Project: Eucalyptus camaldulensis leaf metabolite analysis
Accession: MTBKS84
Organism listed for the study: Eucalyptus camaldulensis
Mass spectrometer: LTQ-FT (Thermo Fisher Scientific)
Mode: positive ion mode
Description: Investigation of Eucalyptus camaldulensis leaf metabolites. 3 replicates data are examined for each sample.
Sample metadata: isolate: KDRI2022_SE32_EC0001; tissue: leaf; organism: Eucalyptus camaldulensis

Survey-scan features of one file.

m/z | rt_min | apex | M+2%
236.184 | 46.07 | 1.6e4 | -
907.469 | 46.11 | 3.4e4 | -
902.513 | 46.11 | 2.4e4 | 14
1007.559 | 46.15 | 4.1e4 | 19
1002.603 | 46.15 | 3.7e4 | 20
309.999 | 46.15 | 3.4e4 | 5
476.301 | 46.15 | 1.8e4 | -
758.471 | 46.15 | 1.4e4 | 19
459.275 | 46.15 | 1.4e4 | -
235.181 | 46.19 | 7.1e4 | -
763.426 | 46.19 | 1.7e4 | -
747.431 | 46.19 | 1.1e4 | -
487.270 | 46.31 | 1.7e4 | -
635.396 | 46.31 | 1.2e4 | -
775.425 | 46.36 | 2.5e4 | -
770.471 | 46.36 | 1.7e4 | -
481.257 | 46.40 | 2.3e4 | -
235.181 | 46.47 | 7.6e4 | -
759.431 | 46.47 | 1.9e4 | -
469.259 | 46.47 | 1.4e4 | -
376.028 | 46.51 | 1.3e4 | -
473.290 | 46.55 | 1.1e4 | -
236.184 | 46.63 | 1.5e4 | -
665.406 | 46.67 | 6.1e4 | 9
378.035 | 46.67 | 5.5e4 | -
1005.542 | 46.67 | 1.2e4 | -
429.225 | 46.71 | 2.3e4 | -
378.037 | 46.75 | 6.1e4 | -
376.038 | 46.75 | 6.0e4 | -
309.999 | 46.75 | 3.1e4 | -
325.144 | 46.79 | 1.5e4 | -
877.495 | 46.83 | 1.5e4 | -
505.280 | 46.92 | 4.3e4 | -
616.204 | 46.92 | 1.6e4 | -
921.485 | 46.92 | 1.1e4 | -
861.500 | 46.96 | 4.4e4 | 12
856.544 | 46.96 | 1.6e4 | -
630.192 | 46.96 | 1.4e4 | -
757.415 | 47.00 | 1.7e4 | -
308.002 | 47.08 | 3.2e4 | -
845.504 | 47.20 | 1.3e4 | 21
376.028 | 47.23 | 1.5e4 | -
308.001 | 47.26 | 5.5e4 | 11
380.033 | 47.26 | 3.0e4 | -
505.280 | 47.26 | 2.4e4 | -
764.430 | 47.26 | 2.2e4 | -
311.995 | 47.26 | 1.9e4 | -
469.259 | 47.26 | 1.4e4 | -
455.353 | 47.26 | 1.1e4 | -
487.270 | 47.26 | 1.1e4 | -
481.257 | 47.29 | 3.2e4 | -
588.208 | 47.29 | 1.9e4 | -
455.265 | 47.32 | 5.1e4 | -
473.275 | 47.32 | 3.5e4 | -
251.092 | 47.32 | 2.4e4 | -
476.301 | 47.32 | 1.5e4 | -
459.275 | 47.32 | 1.4e4 | -
307.996 | 47.34 | 1.2e4 | 74
443.241 | 47.43 | 1.8e4 | -
501.159 | 47.47 | 1.3e4 | -
747.392 | 47.71 | 5.3e4 | 7
376.038 | 47.73 | 5.1e4 | -
763.385 | 47.73 | 1.8e4 | 16
843.489 | 47.73 | 1.2e4 | -
545.384 | 47.73 | 1.2e4 | -
747.416 | 47.76 | 3.4e4 | -
643.254 | 47.82 | 6.8e4 | 8
643.226 | 47.85 | 1.3e4 | 8
377.042 | 47.85 | 1.2e4 | -
399.251 | 47.85 | 1.1e4 | -
421.233 | 47.87 | 1.3e4 | -
235.181 | 47.90 | 5.3e4 | -
621.245 | 47.90 | 2.7e4 | 12
473.290 | 47.90 | 2.2e4 | -
1241.538 | 47.90 | 1.9e4 | -
758.471 | 47.93 | 3.2e4 | -
621.285 | 47.93 | 2.3e4 | -
742.437 | 47.93 | 1.9e4 | -
763.410 | 47.93 | 1.7e4 | -
742.462 | 47.93 | 1.5e4 | -
748.420 | 47.93 | 1.1e4 | -
376.039 | 47.99 | 5.6e4 | -
747.417 | 48.02 | 2.0e4 | -
893.490 | 48.12 | 2.1e4 | -
505.280 | 48.23 | 7.3e4 | -
602.224 | 48.23 | 1.5e4 | -
861.449 | 48.23 | 1.2e4 | -
235.181 | 48.27 | 6.2e4 | -
861.500 | 48.27 | 4.0e4 | 12
856.544 | 48.27 | 3.2e4 | 21
847.521 | 48.27 | 3.0e4 | 13
888.534 | 48.27 | 1.5e4 | -
377.042 | 48.27 | 1.2e4 | -
894.493 | 48.27 | 1.1e4 | -
469.259 | 48.30 | 6.2e4 | 7
842.565 | 48.30 | 1.6e4 | -
455.279 | 48.34 | 2.0e4 | -
471.348 | 48.38 | 1.5e4 | -
863.516 | 48.38 | 1.5e4 | 16
792.521 | 48.38 | 1.1e4 | -
664.240 | 48.41 | 1.5e4 | -
792.564 | 48.44 | 4.2e4 | -
797.476 | 48.44 | 2.5e4 | 15
797.505 | 48.44 | 2.1e4 | -
613.484 | 48.44 | 1.8e4 | -
251.092 | 48.44 | 1.4e4 | -
376.038 | 48.47 | 6.1e4 | 105
635.396 | 48.47 | 5.8e4 | 8
455.265 | 48.47 | 2.8e4 | -
900.534 | 48.47 | 1.9e4 | -
473.275 | 48.47 | 1.8e4 | -
455.287 | 48.47 | 1.2e4 | 50
473.298 | 48.47 | 1.1e4 | 37
905.490 | 48.51 | 3.5e4 | 19
845.504 | 48.54 | 6.6e4 | 15
487.270 | 48.54 | 5.7e4 | -
309.999 | 48.54 | 3.0e4 | -
451.248 | 48.54 | 1.3e4 | -
845.487 | 48.54 | 1.2e4 | -
840.549 | 48.57 | 2.7e4 | 19
779.415 | 48.57 | 2.1e4 | 11
845.455 | 48.57 | 1.7e4 | -
795.452 | 48.57 | 1.1e4 | -
235.181 | 48.67 | 5.9e4 | -
779.443 | 48.71 | 1.3e4 | -
774.502 | 48.78 | 3.1e4 | -
469.259 | 48.82 | 4.5e4 | 6
376.038 | 48.86 | 4.8e4 | -
311.995 | 48.86 | 1.2e4 | -
745.415 | 48.90 | 4.8e4 | 16
829.510 | 48.90 | 3.5e4 | -
740.460 | 48.90 | 2.5e4 | -
745.377 | 48.90 | 1.1e4 | 16
1007.558 | 48.97 | 1.4e4 | 23
1002.602 | 48.97 | 1.2e4 | -
843.489 | 49.13 | 2.1e4 | -
1123.648 | 49.13 | 1.4e4 | -
235.181 | 49.34 | 4.9e4 | -
376.038 | 49.41 | 4.2e4 | -
387.217 | 49.41 | 3.3e4 | -
691.404 | 49.45 | 4.2e4 | 7
1123.595 | 49.45 | 3.0e4 | -
991.562 | 49.45 | 2.2e4 | 18
986.608 | 49.45 | 2.2e4 | 12
749.447 | 49.45 | 1.5e4 | -
235.181 | 49.49 | 4.6e4 | -
827.494 | 49.53 | 3.0e4 | 21
380.033 | 49.57 | 1.8e4 | -
473.290 | 49.60 | 6.1e4 | 5
998.623 | 49.60 | 2.6e4 | 16
455.265 | 49.60 | 1.3e4 | -
236.184 | 49.60 | 1.1e4 | -
308.002 | 49.67 | 3.4e4 | -
235.181 | 49.71 | 7.4e4 | -
235.177 | 49.75 | 2.9e4 | -
511.210 | 49.75 | 2.6e4 | -
1124.599 | 49.75 | 2.0e4 | -
527.184 | 49.75 | 1.1e4 | -
376.038 | 49.79 | 4.4e4 | 10
308.001 | 49.79 | 3.7e4 | -
759.431 | 49.79 | 2.6e4 | 15
544.218 | 49.79 | 1.4e4 | -
235.178 | 49.83 | 3.0e4 | -
236.184 | 49.83 | 1.3e4 | -
235.182 | 49.83 | 1.1e4 | -
376.028 | 49.83 | 1.1e4 | -
235.181 | 49.95 | 7.3e4 | -
376.038 | 49.95 | 4.5e4 | -
380.033 | 49.95 | 1.7e4 | -
540.949 | 50.11 | 2.8e4 | -
540.613 | 50.11 | 1.7e4 | -
308.005 | 50.11 | 1.5e4 | -
307.996 | 50.11 | 1.1e4 | 89
307.994 | 50.15 | 2.2e4 | 69
610.259 | 50.18 | 4.9e4 | -
607.266 | 50.18 | 2.5e4 | -
625.277 | 50.18 | 2.0e4 | -
609.237 | 50.25 | 1.4e4 | -
607.267 | 50.40 | 2.8e4 | -
810.904 | 50.59 | 5.6e4 | -
397.215 | 50.62 | 2.2e4 | -
308.003 | 50.62 | 1.6e4 | -
829.404 | 50.67 | 1.2e4 | -
611.290 | 50.70 | 6.0e4 | -
811.924 | 50.70 | 4.7e4 | -
821.411 | 50.70 | 4.7e4 | -
810.952 | 50.70 | 2.0e4 | -
810.403 | 51.00 | 6.4e4 | 5
308.002 | 51.00 | 1.9e4 | -
829.406 | 51.00 | 1.7e4 | -
631.269 | 51.00 | 1.5e4 | -
822.413 | 51.11 | 1.6e4 | -
829.392 | 51.11 | 1.5e4 | -
609.237 | 51.11 | 1.5e4 | -
811.876 | 51.11 | 1.2e4 | -
1124.651 | 51.28 | 1.3e4 | -
397.213 | 51.46 | 2.4e4 | -
631.264 | 51.46 | 1.3e4 | -
309.999 | 51.46 | 1.1e4 | -
810.902 | 51.61 | 4.0e4 | -
811.936 | 51.86 | 3.3e4 | -
607.274 | 51.86 | 2.4e4 | -
397.216 | 51.86 | 2.3e4 | -
610.306 | 51.86 | 1.6e4 | -
308.002 | 51.86 | 1.3e4 | -
810.903 | 52.18 | 5.5e4 | -
1123.647 | 52.22 | 1.1e4 | -
609.236 | 52.32 | 1.2e4 | -
631.264 | 52.32 | 1.1e4 | -
810.372 | 52.35 | 7.7e4 | -
810.903 | 52.35 | 5.7e4 | -
811.403 | 52.35 | 2.3e4 | -
308.001 | 52.35 | 1.3e4 | -
1101.616 | 52.35 | 1.2e4 | -
829.893 | 52.35 | 1.1e4 | -
812.423 | 52.35 | 1.1e4 | -
610.272 | 52.67 | 2.0e4 | -
397.215 | 52.77 | 2.0e4 | -
811.403 | 52.88 | 1.5e4 | -
810.418 | 53.34 | 5.0e4 | -
810.373 | 53.39 | 1.5e4 | -
810.402 | 53.39 | 1.3e4 | -
810.419 | 54.37 | 3.9e4 | -
810.375 | 54.37 | 1.2e4 | -
